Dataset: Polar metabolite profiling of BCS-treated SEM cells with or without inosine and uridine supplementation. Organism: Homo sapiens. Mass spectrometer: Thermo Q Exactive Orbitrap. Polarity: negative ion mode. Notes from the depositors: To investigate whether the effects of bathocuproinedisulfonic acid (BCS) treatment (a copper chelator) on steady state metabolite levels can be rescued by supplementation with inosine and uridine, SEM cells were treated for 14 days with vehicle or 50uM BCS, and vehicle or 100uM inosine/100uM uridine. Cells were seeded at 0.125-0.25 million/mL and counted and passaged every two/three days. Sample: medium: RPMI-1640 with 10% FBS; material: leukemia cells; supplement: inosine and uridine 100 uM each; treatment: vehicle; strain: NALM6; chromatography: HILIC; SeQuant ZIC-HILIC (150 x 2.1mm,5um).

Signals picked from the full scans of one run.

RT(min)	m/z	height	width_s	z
10.11	647.005	1.6e6	10	1
10.11	534.970	1.4e6	10	1
10.11	105.758	5.5e5	30	-
10.11	311.062	4.4e5	20	-
10.11	379.088	3.0e5	89	-
10.11	88.986	2.9e5	34	-
10.11	218.024	2.1e5	24	-
10.11	101.003	1.9e5	9	-
10.11	105.509	1.6e5	26	-
10.13	279.052	1.2e6	48	-
10.13	72.993	9.4e5	10	-
10.13	261.025	4.3e5	15	-
10.13	195.052	3.8e5	17	-
10.13	713.505	2.0e5	26	-
10.13	139.024	1.9e5	6	-
10.13	74.001	1.2e5	17	-
10.15	135.072	1.5e6	12	-
10.15	134.989	1.5e6	14	-
10.15	282.020	6.8e5	14	2
10.15	422.792	4.2e5	16	-
10.15	206.937	2.8e5	14	-
10.15	437.005	2.6e5	16	-
10.15	352.041	2.4e5	49	-
10.15	363.068	1.5e5	10	-
10.17	566.052	1.2e6	16	1
10.17	134.988	8.6e5	9	-
10.17	737.981	7.2e5	13	-
10.17	423.253	4.7e5	14	-
10.17	152.990	4.3e5	7	-
10.17	417.041	2.6e5	16	-
10.17	89.006	2.5e5	16	-
10.17	116.037	1.9e5	35	-
10.17	81.778	1.4e5	8	-
10.19	135.074	1.0e6	12	-
10.19	157.013	9.1e5	50	-
10.19	135.040	7.3e5	22	-
10.19	135.020	6.6e5	8	-
10.19	392.903	4.8e5	17	-
10.19	423.069	3.3e5	29	-
10.19	200.998	3.0e5	117	-
10.19	379.007	1.7e5	28	-
10.19	205.160	1.4e5	12	-
10.19	148.995	1.3e5	10	-
10.21	264.474	8.3e5	13	-
10.21	422.984	5.5e5	23	-
10.21	228.984	3.4e5	17	-
10.21	158.926	2.9e5	12	-
10.21	281.464	2.4e5	12	-
10.21	243.015	2.4e5	12	-
10.21	99.007	1.7e5	33	-
10.23	135.042	5.8e5	15	-
10.23	78.959	5.5e5	19	-
10.23	267.036	3.6e5	28	-
10.23	483.043	3.3e5	33	-
10.23	306.051	2.8e5	27	-
10.23	757.967	2.4e5	16	-
10.23	101.005	2.2e5	22	-
10.23	744.087	2.0e5	9	-
10.23	238.979	1.7e5	23	-
10.23	81.778	1.6e5	9	-
10.25	367.486	8.6e5	12	2
10.25	134.049	7.6e5	41	-
10.25	402.995	6.3e5	14	-
10.25	379.067	5.4e5	17	-
10.25	545.968	4.1e5	15	-
10.25	516.973	3.8e5	10	-
10.25	135.050	2.2e5	19	-
10.25	189.053	1.5e5	10	-
10.25	549.938	1.4e5	8	-
10.25	319.044	1.1e5	13	-
10.27	71.014	4.4e5	15	-
10.27	260.992	1.4e5	17	-
10.27	331.494	1.4e5	12	-
10.27	367.974	1.3e5	30	-
10.27	260.860	1.1e5	6	-
10.29	587.979	3.0e5	14	-
10.29	189.022	3.0e5	19	-
10.29	423.247	2.8e5	24	-
10.29	564.969	1.1e5	19	-
10.31	422.791	3.6e5	15	-
10.31	135.075	3.2e5	8	-
10.31	409.032	2.0e5	7	-
10.31	178.993	1.8e5	8	-
10.31	259.977	1.4e5	9	-
10.31	124.042	1.1e5	16	-
10.33	112.989	5.5e5	10	-
10.33	114.057	1.8e5	27	-
10.33	152.037	1.8e5	7	-
10.33	263.058	1.7e5	15	-
10.34	135.026	1.4e6	23	-
10.34	309.046	1.2e6	16	1
10.34	394.015	2.0e5	9	-
10.34	181.015	1.4e5	13	-
10.34	393.981	1.3e5	30	-
10.34	533.206	1.3e5	16	-
10.34	112.005	1.3e5	102	-
10.34	241.012	1.2e5	10	-
10.36	345.027	9.5e4	12	-
10.36	76.012	7.3e4	15	-
10.38	602.987	3.7e5	58	-
